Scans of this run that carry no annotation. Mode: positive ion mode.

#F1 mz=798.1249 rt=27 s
MAJOR [33-100%]: 160.075. MODERATE [8-33%]: 161.078 177.101 622.029.

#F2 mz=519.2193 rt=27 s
MAJOR [33-100%]: 160.075. MODERATE [8-33%]: 161.078 177.102.

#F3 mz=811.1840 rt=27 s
MAJOR [33-100%]: 160.075. MODERATE [8-33%]: 161.079 177.101.

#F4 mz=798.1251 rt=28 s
MAJOR [33-100%]: 160.075. MODERATE [8-33%]: 161.078 177.101 622.029. MINOR [0-8%]: 623.034.

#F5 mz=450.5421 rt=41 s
MAJOR [33-100%]: 303.013 394.990. MODERATE [8-33%]: 259.023 275.017 277.034 304.016 358.969 376.980. MINOR [0-8%]: 278.038 285.005 350.999 377.982 395.989 418.990.

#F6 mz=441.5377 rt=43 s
MAJOR [33-100%]: 303.013. MODERATE [8-33%]: 275.021 277.031 304.017 392.953 394.991 416.952. MINOR [0-8%]: 285.000 358.971 376.979 378.946 388.922 396.000 434.960.

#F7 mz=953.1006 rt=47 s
MAJOR [33-100%]: 277.033 427.029 453.010 471.020. MODERATE [8-33%]: 303.012 345.023 428.033 454.012 470.038 615.059. MINOR [0-8%]: 278.036 472.025 633.074 935.085.

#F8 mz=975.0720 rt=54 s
MAJOR [33-100%]: 975.075. MODERATE [8-33%]: 277.034 345.023 427.028 428.028. MINOR [0-8%]: 278.037 303.011 346.026 429.040 453.013 454.005 471.017 472.026 513.056.

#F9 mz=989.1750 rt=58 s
MAJOR [33-100%]: 188.070 205.096. MODERATE [8-33%]: 189.073 206.099. MINOR [0-8%]: 146.059 277.035.

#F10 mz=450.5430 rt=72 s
MAJOR [33-100%]: 303.012 394.994. MODERATE [8-33%]: 139.039 277.032 304.018 358.973 376.983 395.997. MINOR [0-8%]: 275.016 285.006 351.009 366.998 369.008 418.991.

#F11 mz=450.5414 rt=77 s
MAJOR [33-100%]: 303.012 394.991. MODERATE [8-33%]: 259.023 275.020 277.033 304.016 351.001 358.969 376.981 395.989. MINOR [0-8%]: 285.006 340.958 369.008 418.989.

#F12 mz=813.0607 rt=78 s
MAJOR [33-100%]: 277.033 303.013. MODERATE [8-33%]: 278.037 304.016 394.991 418.993 437.003 678.989 810.069. MINOR [0-8%]: 460.995 493.054 679.988 804.060 809.074.

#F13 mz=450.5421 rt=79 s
MAJOR [33-100%]: 303.014 394.992. MODERATE [8-33%]: 259.024 275.019 277.034 304.018 358.970 376.980 418.989. MINOR [0-8%]: 257.008 284.999 340.960 351.001 395.995.

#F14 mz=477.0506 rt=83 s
MAJOR [33-100%]: 303.014. MODERATE [8-33%]: 275.017 304.017 427.031 453.007. MINOR [0-8%]: 259.024 260.031 261.037 277.034 284.999 381.018 407.008 409.015 428.034.

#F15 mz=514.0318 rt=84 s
MAJOR [33-100%]: 303.013. MODERATE [8-33%]: 260.008 277.035 304.014 376.973 394.994 500.997. MINOR [0-8%]: 263.987 269.010 275.013 276.022 453.010 482.986 508.967.

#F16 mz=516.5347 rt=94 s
MAJOR [33-100%]: 277.034 303.013 394.991. MODERATE [8-33%]: 242.981 259.024 275.018 278.037 304.014 376.981 482.991 500.997. MINOR [0-8%]: 276.024 351.001 413.002.

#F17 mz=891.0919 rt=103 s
MAJOR [33-100%]: 303.012 401.049 427.029. MODERATE [8-33%]: 275.017 276.025 300.996 302.001 304.015 402.052 428.034 601.132. MINOR [0-8%]: 277.031 429.034 602.130.

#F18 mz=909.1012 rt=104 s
MAJOR [33-100%]: 277.034 427.030. MODERATE [8-33%]: 278.037 303.012 401.049 428.032. MINOR [0-8%]: 300.997 302.005 304.015 321.021 402.051 465.069 589.082 909.106.

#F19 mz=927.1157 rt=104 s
MAJOR [33-100%]: 277.033 303.013 427.029. MODERATE [8-33%]: 278.036 401.051 428.035. MINOR [0-8%]: 139.038 279.039 291.085 300.995 302.005 321.023 465.069 483.074.

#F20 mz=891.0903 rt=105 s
MAJOR [33-100%]: 303.012 401.050 427.029. MODERATE [8-33%]: 275.017 276.024 300.997 302.003 304.015 402.053 428.033. MINOR [0-8%]: 277.031 305.017 429.035 601.131.

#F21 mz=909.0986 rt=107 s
MAJOR [33-100%]: 277.034 427.029. MODERATE [8-33%]: 278.035 303.012 401.049. MINOR [0-8%]: 275.017 276.027 300.998 302.003 304.018 321.022 428.030 483.033 909.106.

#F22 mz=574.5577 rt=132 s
MAJOR [33-100%]: 153.017 277.034 394.993. MODERATE [8-33%]: 225.039 259.029 278.038 303.015 304.017 367.027 430.999 449.000 473.008. MINOR [0-8%]: 357.021 373.022.

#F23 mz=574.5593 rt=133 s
MAJOR [33-100%]: 153.018 277.034 394.993. MODERATE [8-33%]: 225.038 278.038 303.012 304.016 351.002 358.973 369.061 376.983 395.038 406.994 449.003.

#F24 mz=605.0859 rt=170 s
MAJOR [33-100%]: 153.018 277.032 303.013. MODERATE [8-33%]: 123.044 275.016 276.028 304.016 401.049. MINOR [0-8%]: 154.023 163.038 278.038 287.018 305.027 345.023.

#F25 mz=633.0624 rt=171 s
MAJOR [33-100%]: 153.016 345.024. MODERATE [8-33%]: 255.050 277.033 299.016 301.034 346.028. MINOR [0-8%]: 154.021 273.033 289.032 297.057 317.023 327.012.

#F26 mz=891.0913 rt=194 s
MAJOR [33-100%]: 303.013 401.051 427.030. MODERATE [8-33%]: 275.015 276.023 277.033 300.998 304.017 399.036 428.034. MINOR [0-8%]: 302.004 402.054.

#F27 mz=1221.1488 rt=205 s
MAJOR [33-100%]: 153.017 277.034 305.029 411.035 423.035 465.046. MODERATE [8-33%]: 345.024 395.041 407.051 435.035 453.044 489.047 507.055 525.063.

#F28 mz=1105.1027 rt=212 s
MAJOR [33-100%]: 427.029 453.009 471.019 597.051 615.061. MODERATE [8-33%]: 153.018 277.034 303.012 428.033 454.012 472.022 598.054 616.066 935.080.

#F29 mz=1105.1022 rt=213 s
MAJOR [33-100%]: 153.017 277.033 427.029 453.009 471.020 597.051 615.061. MODERATE [8-33%]: 303.013 428.033 454.014 472.023 598.050 616.066. MINOR [0-8%]: 935.084.

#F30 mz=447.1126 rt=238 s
MAJOR [33-100%]: 317.029. MODERATE [8-33%]: 97.028 153.018 183.029 285.004 318.033. MINOR [0-8%]: 154.021 221.043 249.038 277.038 286.010 289.070 303.012.

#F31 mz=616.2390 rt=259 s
MAJOR [33-100%]: 146.058 153.018 190.049 219.136 429.173 540.005 558.015. MODERATE [8-33%]: 135.079 177.053 205.125 247.130 303.015 475.993 477.990.

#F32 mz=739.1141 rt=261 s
MAJOR [33-100%]: 121.027 153.018. MODERATE [8-33%]: 154.022. MINOR [0-8%]: 275.019 303.011.

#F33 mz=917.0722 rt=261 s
MAJOR [33-100%]: 153.017 277.034 303.013 427.029. MODERATE [8-33%]: 211.167 278.035 305.027 409.020 428.035 429.046 453.007. MINOR [0-8%]: 304.016 411.034 454.009.

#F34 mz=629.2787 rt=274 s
MAJOR [33-100%]: 161.095 165.090 207.101. MODERATE [8-33%]: 137.095 147.080 162.098 166.094 179.106 189.090 208.106 225.113 369.154 387.166. MINOR [0-8%]: 143.083.

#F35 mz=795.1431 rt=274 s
MAJOR [33-100%]: 153.018 177.054. MODERATE [8-33%]: 145.029 178.058. MINOR [0-8%]: 154.020 179.055 795.134.

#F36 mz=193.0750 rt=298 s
MAJOR [33-100%]: 95.060 96.066 107.050 123.079. MODERATE [8-33%]: 156.075 183.080 184.082.

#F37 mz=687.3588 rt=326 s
MAJOR [33-100%]: 163.038 327.253. MODERATE [8-33%]: 135.117 164.043 181.048 217.194 235.205 253.215 328.255. MINOR [0-8%]: 97.100 109.104 147.118 151.113 489.287.

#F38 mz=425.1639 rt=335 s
MAJOR [33-100%]: 124.086 195.103 196.110 204.043 224.106 254.117 270.112 278.082 425.164. MODERATE [8-33%]: 123.078 148.024 239.129 255.087 310.054.

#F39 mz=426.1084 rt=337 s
MAJOR [33-100%]: 123.078 148.024 278.082 310.054. MODERATE [8-33%]: 204.042 213.113 214.121 279.084 309.047. MINOR [0-8%]: 124.085 156.010 203.035 311.057 426.112.

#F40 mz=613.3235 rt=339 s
MAJOR [33-100%]: 163.038. MODERATE [8-33%]: 164.038 181.049 182.053 253.219. MINOR [0-8%]: 135.115.

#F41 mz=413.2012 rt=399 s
MAJOR [33-100%]: 242.153 258.148. MODERATE [8-33%]: 124.085 132.077 134.096 204.043 212.143 226.157 227.165 243.126 259.155 290.119 319.122 413.198.

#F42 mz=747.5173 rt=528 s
MAJOR [33-100%]: 184.072 575.502 576.504. MODERATE [8-33%]: 313.278 337.273 573.488 574.493 621.486. MINOR [0-8%]: 148.996 239.239 577.507.

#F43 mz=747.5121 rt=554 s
MAJOR [33-100%]: 184.073 575.503 576.509. MODERATE [8-33%]: 148.998 239.238 263.237 573.488 574.487 577.508 599.501 621.485. MINOR [0-8%]: 149.130 337.271 467.247.

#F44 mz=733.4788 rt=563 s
MAJOR [33-100%]: 184.073. MODERATE [8-33%]: 134.980 599.506 600.508 621.486 622.489 733.477. MINOR [0-8%]: 185.076 453.240 601.510 730.447 730.543 731.540.

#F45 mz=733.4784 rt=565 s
MAJOR [33-100%]: 184.072. MODERATE [8-33%]: 134.981 599.504 621.488 622.489 733.478. MINOR [0-8%]: 185.076 453.237 600.512 619.474 623.497 730.546 731.465 731.541.

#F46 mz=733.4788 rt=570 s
MAJOR [33-100%]: 134.981 184.072 621.486 733.480. MODERATE [8-33%]: 164.008 575.504 597.489 599.503 600.510 622.488 730.541. MINOR [0-8%]: 263.238 623.489 695.467.

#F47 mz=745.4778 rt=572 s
MAJOR [33-100%]: 148.996 184.073 573.485 575.501 619.470 620.473 745.480. MODERATE [8-33%]: 467.254 574.489 576.510 597.488 598.494 599.493 601.521.

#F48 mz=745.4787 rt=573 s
MAJOR [33-100%]: 148.996 184.072 573.490 619.470 745.479. MODERATE [8-33%]: 467.255 574.490 575.502 597.488 598.497 599.498 601.517 602.524 620.471.

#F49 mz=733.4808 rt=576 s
MAJOR [33-100%]: 134.981 184.073 599.503 621.486 622.489 733.478. MODERATE [8-33%]: 164.007 453.232 552.495 570.509 575.506 597.484 600.509 695.465.

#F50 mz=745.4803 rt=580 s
MAJOR [33-100%]: 148.997 184.073 573.489 601.518 602.523 619.470 745.479. MODERATE [8-33%]: 574.491 575.501 597.488 598.493 603.528 620.475 621.479.

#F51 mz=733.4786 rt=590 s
MAJOR [33-100%]: 134.981 184.073 599.505 621.485 733.485. MODERATE [8-33%]: 164.005 453.233 575.501 595.475 597.489 600.512 619.466 622.492 731.458.

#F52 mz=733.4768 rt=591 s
MAJOR [33-100%]: 134.981 184.075 599.507 621.486 622.493 733.472. MODERATE [8-33%]: 575.508 595.470 597.486 600.510 619.471 623.492 695.467 731.459.

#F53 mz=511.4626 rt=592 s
MAJOR [33-100%]: 482.436 494.438 495.440. MODERATE [8-33%]: 160.075 483.438. MINOR [0-8%]: 186.088 484.443 496.444.

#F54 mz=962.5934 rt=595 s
MAJOR [33-100%]: 962.592. MODERATE [8-33%]: 683.363. MINOR [0-8%]: 575.514 681.346 682.346 684.361 799.534.

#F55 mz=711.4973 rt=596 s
MAJOR [33-100%]: 262.253. MODERATE [8-33%]: 250.253 263.255 280.263 516.478 534.488 575.505 599.505. MINOR [0-8%]: 272.258 504.479 517.483 518.493 600.510 696.541.

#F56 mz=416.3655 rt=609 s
MAJOR [33-100%]: 151.073. MODERATE [8-33%]: 150.065 152.080 191.105 416.364. MINOR [0-8%]: 111.043 138.063 177.096.

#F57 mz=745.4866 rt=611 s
MAJOR [33-100%]: 148.997 573.486. MODERATE [8-33%]: 184.073 313.272 574.490 575.498 597.486 601.519 602.522 619.471 620.474 745.482. MINOR [0-8%]: 599.505 621.485.

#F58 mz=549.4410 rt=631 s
MAJOR [33-100%]: 549.436. MODERATE [8-33%]: 493.997.

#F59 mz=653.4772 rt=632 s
MAJOR [33-100%]: 653.476. MODERATE [8-33%]: 317.208 373.235. MINOR [0-8%]: 121.100 318.213 337.273 338.279 374.235 613.478.

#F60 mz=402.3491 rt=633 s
MAJOR [33-100%]: 137.059 138.066 177.090 402.349. MODERATE [8-33%]: 136.050 150.067 163.075 178.095. MINOR [0-8%]: 108.057 109.064 139.070 149.095 151.072 191.105.

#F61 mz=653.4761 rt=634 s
MAJOR [33-100%]: 653.476. MODERATE [8-33%]: 317.208 373.233. MINOR [0-8%]: 318.213 337.273.

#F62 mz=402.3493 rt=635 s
MAJOR [33-100%]: 137.059 138.066 177.090 402.349. MODERATE [8-33%]: 136.051 150.066 163.075 178.094. MINOR [0-8%]: 108.056 109.064 121.063 149.059 151.073 191.107.

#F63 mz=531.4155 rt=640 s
MAJOR [33-100%]: 101.070. MODERATE [8-33%]: 167.067 431.353. MINOR [0-8%]: 102.075 151.075 165.057 207.106 262.252 432.355.

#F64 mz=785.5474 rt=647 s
MAJOR [33-100%]: 184.072 599.504 600.507. MODERATE [8-33%]: 601.510. MINOR [0-8%]: 109.101 183.042 185.076 263.236 337.274 782.570 783.576.

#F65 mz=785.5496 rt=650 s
MAJOR [33-100%]: 184.072 599.504 600.507. MODERATE [8-33%]: 263.234 601.511. MINOR [0-8%]: 183.041 185.076 337.273 782.570.

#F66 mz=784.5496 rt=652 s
MAJOR [33-100%]: 184.072 599.505 600.508. MODERATE [8-33%]: 263.236 337.274 601.513. MINOR [0-8%]: 183.041 782.571.

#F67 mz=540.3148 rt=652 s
MAJOR [33-100%]: 282.278. MODERATE [8-33%]: 236.985 251.000 253.019 264.269 264.982 281.301 283.280 299.305 495.258 513.270. MINOR [0-8%]: 252.976 481.266 537.559.

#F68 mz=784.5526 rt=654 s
MAJOR [33-100%]: 184.073 599.504 600.507. MODERATE [8-33%]: 263.235 601.508. MINOR [0-8%]: 183.040 337.272 782.569.

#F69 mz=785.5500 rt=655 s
MAJOR [33-100%]: 184.072 599.504 600.507. MODERATE [8-33%]: 263.237 337.273 601.514. MINOR [0-8%]: 183.040.

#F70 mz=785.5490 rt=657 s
MAJOR [33-100%]: 599.504 600.508. MODERATE [8-33%]: 184.072 263.236 337.273 601.512. MINOR [0-8%]: 123.116 183.041.

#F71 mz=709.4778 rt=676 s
MAJOR [33-100%]: 134.980 575.504 597.486 598.488 709.481. MODERATE [8-33%]: 447.250 453.242 576.507 577.514 595.473 599.501 600.503 707.467. MINOR [0-8%]: 596.476.

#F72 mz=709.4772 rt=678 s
MAJOR [33-100%]: 134.980 575.506 597.487 598.490 709.482. MODERATE [8-33%]: 429.239 573.496 576.506 595.477 599.500 707.465. MINOR [0-8%]: 453.235 577.503 600.507.

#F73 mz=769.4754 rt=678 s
MAJOR [33-100%]: 769.475. MODERATE [8-33%]: 325.210 467.252 489.233 599.502 767.535. MINOR [0-8%]: 170.978 326.217 433.213 468.259 490.236 600.511 601.515 766.545.

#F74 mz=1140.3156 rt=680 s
MAJOR [33-100%]: 309.278 1140.320. MODERATE [8-33%]: 310.280. MINOR [0-8%]: 265.253 283.260 311.286 1137.334 1137.847 1138.338.

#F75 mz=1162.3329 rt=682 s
MAJOR [33-100%]: 1162.333. MODERATE [8-33%]: 309.277 310.281. MINOR [0-8%]: 265.253 311.291 1159.348 1159.854 1160.385.

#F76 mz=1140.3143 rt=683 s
MAJOR [33-100%]: 1140.318. MODERATE [8-33%]: 309.277 310.280. MINOR [0-8%]: 247.242 265.253 1137.329 1137.823 1138.340.

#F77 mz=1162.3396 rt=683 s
MAJOR [33-100%]: 309.279 1162.333. MINOR [0-8%]: 265.250 310.282 311.284 1159.353 1159.849 1160.353.

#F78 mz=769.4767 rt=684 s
MAJOR [33-100%]: 769.478. MODERATE [8-33%]: 325.212 489.236 599.503. MINOR [0-8%]: 170.977 327.224 337.271 467.254 468.249 490.246 575.490 597.489 600.505 767.535.

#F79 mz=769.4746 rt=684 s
MAJOR [33-100%]: 769.477. MODERATE [8-33%]: 325.213 489.236 599.503. MINOR [0-8%]: 121.101 170.980 184.071 326.215 467.255 490.243 600.496 767.548.

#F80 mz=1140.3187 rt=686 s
MAJOR [33-100%]: 1140.320. MODERATE [8-33%]: 309.277 310.280. MINOR [0-8%]: 265.247 311.291 1137.345 1137.840 1138.345.

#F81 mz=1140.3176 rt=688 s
MAJOR [33-100%]: 1140.319. MODERATE [8-33%]: 309.278. MINOR [0-8%]: 135.115 265.250 310.283 311.285 1137.337 1137.792 1137.844 1138.343.

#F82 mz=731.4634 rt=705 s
MAJOR [33-100%]: 731.463. MODERATE [8-33%]: 134.980 301.211 599.507 621.490 687.444 729.439. MINOR [0-8%]: 156.962 325.208 453.237 475.220 622.478 623.494 686.442.

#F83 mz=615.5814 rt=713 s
MAJOR [33-100%]: 615.579. MINOR [0-8%]: 613.426.

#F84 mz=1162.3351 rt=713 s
MAJOR [33-100%]: 1162.331. MODERATE [8-33%]: 309.278. MINOR [0-8%]: 121.099 247.245 265.255 310.280 311.291 525.380 1159.352 1159.856 1160.357.

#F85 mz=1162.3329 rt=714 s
MAJOR [33-100%]: 1162.333. MODERATE [8-33%]: 309.278. MINOR [0-8%]: 265.253 310.283 1159.373 1159.856 1160.350.

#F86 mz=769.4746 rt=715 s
MAJOR [33-100%]: 769.476. MODERATE [8-33%]: 325.211 467.252 489.239. MINOR [0-8%]: 170.978 326.214 461.203 490.242 599.502.

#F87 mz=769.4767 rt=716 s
MAJOR [33-100%]: 769.477. MODERATE [8-33%]: 325.210 467.253. MINOR [0-8%]: 101.071 170.979 195.004 326.217 468.256 489.234 490.239 767.451.

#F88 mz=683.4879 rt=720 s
MAJOR [33-100%]: 615.498 616.500. MODERATE [8-33%]: 575.506. MINOR [0-8%]: 617.500.

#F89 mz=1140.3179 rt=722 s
MAJOR [33-100%]: 1140.319. MODERATE [8-33%]: 309.280. MINOR [0-8%]: 265.244 310.281 1137.323 1137.838 1138.347.

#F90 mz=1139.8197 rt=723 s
MAJOR [33-100%]: 1139.821. MODERATE [8-33%]: 309.279 310.281. MINOR [0-8%]: 247.242 265.254 1137.348 1137.834.

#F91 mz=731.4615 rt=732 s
MAJOR [33-100%]: 731.461. MODERATE [8-33%]: 134.980 301.212 453.237 475.221 621.489. MINOR [0-8%]: 156.963 429.233 451.222 454.243 599.511 601.519 687.445 729.446.

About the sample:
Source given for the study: food metagenome
Mass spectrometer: maXis
Extract: ethanol
Method: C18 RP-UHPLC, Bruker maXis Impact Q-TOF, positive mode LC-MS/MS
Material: food and beverage
Data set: Global Foodomics dataset 3500
MassIVE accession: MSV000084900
